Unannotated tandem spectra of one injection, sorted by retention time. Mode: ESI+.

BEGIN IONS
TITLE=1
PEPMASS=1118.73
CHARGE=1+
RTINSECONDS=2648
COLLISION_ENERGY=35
509.69 176
514.40 280
551.45 650
667.33 781
782.68 871
788.49 514
794.31 569
799.41 339
834.70 861
863.74 114
920.51 475
948.47 103
972.63 961
1000.84 403
1008.36 382
1090.05 642
1090.94 999
END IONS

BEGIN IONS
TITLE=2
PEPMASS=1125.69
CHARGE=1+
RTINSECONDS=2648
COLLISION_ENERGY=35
864.46 27
899.66 21
995.64 78
996.68 57
1038.72 37
1039.69 34
1062.88 21
1066.07 218
1066.73 999
1067.64 972
1096.69 49
1097.77 39
1106.66 251
1107.74 264
END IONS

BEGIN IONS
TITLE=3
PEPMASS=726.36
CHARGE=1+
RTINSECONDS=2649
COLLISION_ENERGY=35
228.06 71
247.37 31
294.05 31
441.48 35
497.55 65
539.37 36
549.59 33
555.19 99
564.56 35
593.34 48
608.23 392
609.22 999
609.84 29
628.45 108
680.07 30
689.37 196
707.48 52
708.29 80
END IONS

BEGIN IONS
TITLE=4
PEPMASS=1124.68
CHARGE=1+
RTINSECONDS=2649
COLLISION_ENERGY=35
863.48 24
898.62 24
994.60 70
995.64 51
1037.73 31
1038.68 30
1065.69 999
1066.64 787
1095.71 39
1096.74 31
1105.68 217
1106.67 199
END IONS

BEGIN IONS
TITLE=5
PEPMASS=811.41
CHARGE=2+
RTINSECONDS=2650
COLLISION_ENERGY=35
666.07 174
679.80 330
680.48 478
722.68 204
728.00 104
736.35 856
737.00 999
787.85 135
788.59 202
793.08 122
794.09 98
801.68 84
1065.52 93
1066.53 94
1164.55 240
1165.51 210
1221.54 93
1222.55 78
END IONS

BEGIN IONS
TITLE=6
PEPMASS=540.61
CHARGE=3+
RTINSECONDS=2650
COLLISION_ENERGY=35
237.38 264
283.27 205
308.74 529
340.38 382
342.15 197
441.18 243
472.27 341
482.84 999
497.27 305
498.39 217
504.08 198
505.83 546
513.38 360
523.14 718
525.43 210
526.24 328
575.27 321
736.25 199
END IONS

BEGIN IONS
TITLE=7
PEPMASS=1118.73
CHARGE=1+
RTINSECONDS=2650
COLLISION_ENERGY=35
570.59 552
753.36 300
776.45 463
783.57 423
798.58 493
833.90 532
894.23 999
920.04 279
929.62 248
961.88 473
975.53 628
995.84 937
1007.36 208
1008.84 815
1061.65 401
1075.65 403
1090.82 755
1102.11 187
END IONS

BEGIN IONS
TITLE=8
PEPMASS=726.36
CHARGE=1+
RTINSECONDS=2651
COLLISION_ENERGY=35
332.38 50
384.37 40
415.63 44
456.10 36
474.14 65
506.83 63
586.11 88
597.54 42
608.20 626
609.24 999
613.08 56
624.45 39
628.29 42
680.14 36
685.33 42
707.31 283
708.54 161
711.92 38
END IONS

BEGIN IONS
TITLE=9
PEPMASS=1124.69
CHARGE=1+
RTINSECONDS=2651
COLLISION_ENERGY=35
864.58 21
994.61 49
995.55 72
1038.68 36
1065.63 599
1066.64 999
1095.70 22
1096.67 33
1105.63 144
1106.61 256
END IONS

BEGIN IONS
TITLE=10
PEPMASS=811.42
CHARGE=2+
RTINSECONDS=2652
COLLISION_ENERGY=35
666.37 109
680.15 509
681.03 73
722.67 146
723.50 30
727.66 43
736.62 999
737.48 218
788.10 142
788.84 56
793.46 98
801.76 51
1065.51 57
1066.55 55
1164.54 141
1165.55 127
1221.58 67
1222.64 55
END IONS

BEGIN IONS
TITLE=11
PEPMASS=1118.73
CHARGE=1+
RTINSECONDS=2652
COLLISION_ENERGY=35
500.32 64
563.56 210
636.24 367
666.63 247
774.47 380
892.65 282
900.93 351
930.52 188
962.64 529
992.29 477
1008.42 999
1034.52 329
1061.89 309
1089.75 522
1090.46 127
1091.75 522
END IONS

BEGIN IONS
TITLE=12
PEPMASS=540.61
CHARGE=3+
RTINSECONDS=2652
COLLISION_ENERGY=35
270.49 220
279.09 173
283.37 347
297.31 579
316.35 366
327.26 357
342.26 321
355.09 229
436.22 176
466.51 123
478.40 311
482.81 154
484.39 166
495.27 226
498.54 280
528.54 999
736.37 363
807.94 635
END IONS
